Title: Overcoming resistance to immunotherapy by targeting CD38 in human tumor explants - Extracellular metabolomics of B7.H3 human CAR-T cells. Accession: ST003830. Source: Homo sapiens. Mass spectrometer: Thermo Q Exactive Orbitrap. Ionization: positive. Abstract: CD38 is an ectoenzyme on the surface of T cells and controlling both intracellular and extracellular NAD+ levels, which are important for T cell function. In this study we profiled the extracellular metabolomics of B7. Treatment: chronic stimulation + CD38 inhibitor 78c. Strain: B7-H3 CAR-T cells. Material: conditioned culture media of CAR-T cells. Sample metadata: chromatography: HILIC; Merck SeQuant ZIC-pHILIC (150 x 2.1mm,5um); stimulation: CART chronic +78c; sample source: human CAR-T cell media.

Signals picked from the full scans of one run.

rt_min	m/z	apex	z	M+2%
18.31	420.752	3.5e5	-	-
18.31	354.780	3.5e5	-	-
18.37	250.051	2.5e6	1	8
18.37	243.981	3.2e5	-	-
18.39	210.089	4.5e5	-	-
18.51	128.071	2.0e6	-	-
18.51	130.159	1.9e6	-	-
18.51	187.225	5.4e5	-	-
18.53	360.170	8.5e5	2	-
18.53	126.055	5.9e5	-	-
18.63	124.087	2.2e6	-	-
18.63	98.071	1.5e6	-	-
18.63	123.040	9.4e5	1	-
18.63	101.071	3.6e5	-	-
18.69	544.247	4.2e5	-	-
18.71	396.849	4.1e5	-	-
18.85	125.071	4.1e5	-	-
18.87	228.196	4.2e5	-	-
18.97	274.910	3.2e6	-	-
18.97	168.946	1.9e6	-	-
18.97	340.882	1.6e6	-	-
18.97	162.076	1.3e6	1	-
18.97	380.875	1.0e6	-	-
18.97	147.077	8.0e5	-	-
18.97	446.847	7.1e5	-	-
18.97	130.050	6.5e5	-	-
18.97	132.066	5.3e5	-	-
18.97	318.900	4.5e5	-	-
18.97	146.165	3.9e5	-	-
18.97	194.115	3.9e5	-	-
18.97	202.069	3.8e5	-	-
18.97	402.883	3.6e5	-	-
18.97	424.865	3.3e5	-	-
18.97	158.093	3.3e5	-	-
18.99	88.076	9.1e5	1	-
18.99	116.071	4.5e5	-	-
19.13	327.651	3.7e5	-	-
19.27	685.282	1.5e6	-	-
19.27	176.092	5.9e5	-	-
19.27	263.146	4.0e5	-	-
19.27	164.067	4.0e5	-	-
19.33	686.285	4.1e5	1	-
19.35	234.077	1.7e6	1	5
19.35	149.024	5.3e5	-	-
19.35	448.689	4.5e5	1	-
19.37	391.285	8.7e5	-	-
19.43	172.133	2.2e6	-	-
19.53	152.047	5.6e5	-	-
19.59	222.109	1.6e6	1	-
19.61	119.040	4.6e5	-	-
19.65	380.875	5.9e5	-	-
19.65	344.147	4.6e5	-	-
19.65	446.847	4.1e5	-	-
19.79	156.077	1.3e6	-	-
19.79	197.017	4.9e5	-	-
19.79	168.139	4.3e5	-	-
19.83	296.926	4.2e5	-	-
19.85	143.040	1.6e6	-	-
19.93	119.040	5.0e5	-	-
19.95	374.904	6.7e5	-	-
19.95	351.938	3.8e5	-	-
19.95	337.172	3.5e5	-	-
19.95	194.118	3.2e5	-	-
